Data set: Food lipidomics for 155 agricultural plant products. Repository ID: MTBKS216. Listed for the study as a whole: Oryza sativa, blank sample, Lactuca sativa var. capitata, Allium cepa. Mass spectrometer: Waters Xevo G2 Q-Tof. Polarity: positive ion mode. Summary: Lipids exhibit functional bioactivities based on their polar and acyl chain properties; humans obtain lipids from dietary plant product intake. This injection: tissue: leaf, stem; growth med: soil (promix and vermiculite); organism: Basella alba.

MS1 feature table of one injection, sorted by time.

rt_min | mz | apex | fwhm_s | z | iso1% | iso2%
8.84 | 871.716 | 6.5e2 | 3 | - | - | -
8.84 | 128.104 | 6.4e2 | 3 | - | - | -
8.84 | 1276.344 | 4.5e2 | 4 | - | - | -
8.84 | 750.625 | 4.0e2 | 8 | - | - | -
8.85 | 967.850 | 1.3e3 | 7 | - | - | -
8.85 | 921.833 | 8.3e2 | 10 | - | - | -
8.85 | 928.789 | 6.5e2 | 6 | - | - | -
8.85 | 758.562 | 5.9e2 | 7 | - | - | -
8.85 | 207.158 | 4.1e2 | 12 | - | - | -
8.85 | 934.845 | 3.7e2 | 10 | - | - | -
8.87 | 980.887 | 7.6e2 | 5 | - | - | -
8.87 | 712.485 | 7.6e2 | 8 | - | - | -
8.87 | 689.482 | 6.0e2 | 13 | - | - | -
8.87 | 786.590 | 5.2e2 | 8 | - | - | -
8.87 | 1004.879 | 4.9e2 | 8 | - | - | -
8.87 | 1063.907 | 4.1e2 | 8 | - | - | -
8.88 | 749.639 | 7.4e2 | 6 | - | - | -
8.88 | 932.820 | 7.3e2 | 3 | - | - | -
8.88 | 786.613 | 4.6e2 | 10 | - | - | -
8.88 | 577.516 | 4.2e2 | 4 | - | - | -
8.88 | 907.808 | 4.2e2 | 6 | - | - | -
8.88 | 979.871 | 3.2e2 | 6 | - | - | -
8.89 | 992.907 | 1.5e3 | 7 | - | - | -
8.89 | 897.740 | 1.2e3 | 6 | 1 | 77 | -
8.89 | 948.832 | 5.3e2 | 7 | - | - | -
8.89 | 759.578 | 3.4e2 | 8 | - | - | -
8.92 | 1006.898 | 1.7e3 | 6 | - | - | -
8.92 | 947.850 | 1.7e3 | 7 | - | - | -
8.92 | 688.488 | 1.2e3 | 18 | - | - | -
8.92 | 790.739 | 1.2e3 | 7 | - | - | -
8.92 | 933.879 | 5.7e2 | 6 | - | - | -
8.92 | 782.569 | 5.3e2 | 11 | - | - | -
8.92 | 950.831 | 5.3e2 | 7 | - | - | -
8.92 | 199.170 | 4.4e2 | 7 | - | - | -
8.92 | 695.453 | 3.4e2 | 6 | - | - | -
8.92 | 960.865 | 3.4e2 | 12 | - | - | -
8.92 | 895.559 | 3.3e2 | 15 | - | - | -
8.94 | 838.789 | 9.4e2 | 6 | 1 | 39 | -
8.94 | 915.820 | 4.5e2 | 8 | - | - | -
8.94 | 1017.837 | 3.9e2 | 8 | - | - | -
8.96 | 946.827 | 1.4e3 | 8 | - | - | -
8.96 | 958.867 | 9.3e2 | 12 | - | - | -
8.96 | 183.150 | 7.5e2 | 13 | - | - | -
8.96 | 704.639 | 6.5e2 | 9 | - | - | -
8.96 | 903.667 | 5.6e2 | 4 | - | - | -
8.96 | 714.494 | 4.9e2 | 5 | - | - | -
8.96 | 1124.953 | 4.2e2 | 7 | - | - | -
8.97 | 1012.881 | 1.6e3 | 6 | - | - | -
8.97 | 973.862 | 1.4e3 | 11 | - | - | -
8.97 | 916.825 | 1.2e3 | 9 | - | - | -
8.97 | 972.868 | 1.2e3 | 11 | 1 | 68 | -
8.97 | 923.746 | 9.6e2 | 6 | - | - | -
8.97 | 682.637 | 8.6e2 | 9 | - | - | -
8.97 | 926.751 | 3.8e2 | 12 | 1 | 45 | 74
8.97 | 907.530 | 3.7e2 | 12 | - | - | -
8.97 | 1018.862 | 3.4e2 | 6 | - | - | -
8.99 | 1018.900 | 1.6e3 | 6 | 1 | 98 | -
8.99 | 149.934 | 7.4e2 | 7 | - | - | -
8.99 | 889.540 | 5.2e2 | 4 | - | - | -
8.99 | 716.530 | 4.6e2 | 10 | 1 | 51 | -
8.99 | 977.854 | 4.4e2 | 5 | - | - | -
8.99 | 603.531 | 4.1e2 | 4 | - | - | -
8.99 | 397.376 | 4.1e2 | 6 | - | - | -
8.99 | 974.849 | 3.6e2 | 6 | - | - | -
8.99 | 667.633 | 3.5e2 | 6 | - | - | -
9.00 | 170.133 | 8.3e2 | 5 | - | - | -
9.00 | 676.616 | 6.0e2 | 4 | - | - | -
9.00 | 959.866 | 5.0e2 | 8 | - | - | -
9.02 | 675.604 | 1.1e3 | 5 | - | - | -
9.02 | 954.823 | 8.1e2 | 4 | - | - | -
9.02 | 706.645 | 6.6e2 | 8 | - | - | -
9.02 | 691.519 | 6.0e2 | 9 | 1 | 68 | -
9.02 | 715.517 | 5.5e2 | 3 | - | - | -
9.02 | 986.884 | 4.8e2 | 6 | - | - | -
9.02 | 839.778 | 3.6e2 | 12 | - | - | -
9.02 | 167.032 | 3.4e2 | 9 | - | - | -
9.02 | 712.507 | 3.1e2 | 7 | - | - | -
9.03 | 917.841 | 1.2e3 | 3 | - | - | -
9.03 | 712.491 | 7.9e2 | 9 | - | - | -
9.03 | 151.123 | 5.4e2 | 4 | - | - | -
9.03 | 396.371 | 3.7e2 | 8 | - | - | -
9.04 | 838.788 | 1.1e3 | 3 | - | - | -
9.04 | 1150.999 | 4.0e2 | 4 | 1 | 113 | -
9.04 | 1033.937 | 3.5e2 | 6 | - | - | -
9.04 | 924.731 | 3.4e2 | 7 | - | - | -
9.04 | 998.891 | 3.3e2 | 6 | - | - | -
9.04 | 1019.893 | 1.1e3 | 5 | 1 | 45 | -
9.04 | 147.929 | 1.1e3 | 6 | - | - | -
9.04 | 1121.007 | 8.4e2 | 7 | 1 | 54 | -
9.04 | 395.367 | 8.2e2 | 5 | - | - | -
9.04 | 946.887 | 5.9e2 | 3 | - | - | -
9.05 | 832.780 | 7.8e2 | 3 | - | - | -
9.05 | 682.651 | 7.5e2 | 4 | - | - | -
9.05 | 694.637 | 4.8e2 | 7 | - | - | -
9.05 | 933.803 | 3.7e2 | 5 | - | - | -
9.05 | 693.452 | 3.6e2 | 11 | - | - | -
9.05 | 890.046 | 3.5e2 | 4 | - | - | -
9.05 | 839.816 | 3.3e2 | 7 | - | - | -
9.06 | 688.495 | 1.2e3 | 6 | 1 | 33 | -
9.06 | 734.650 | 4.5e2 | 3 | - | - | -
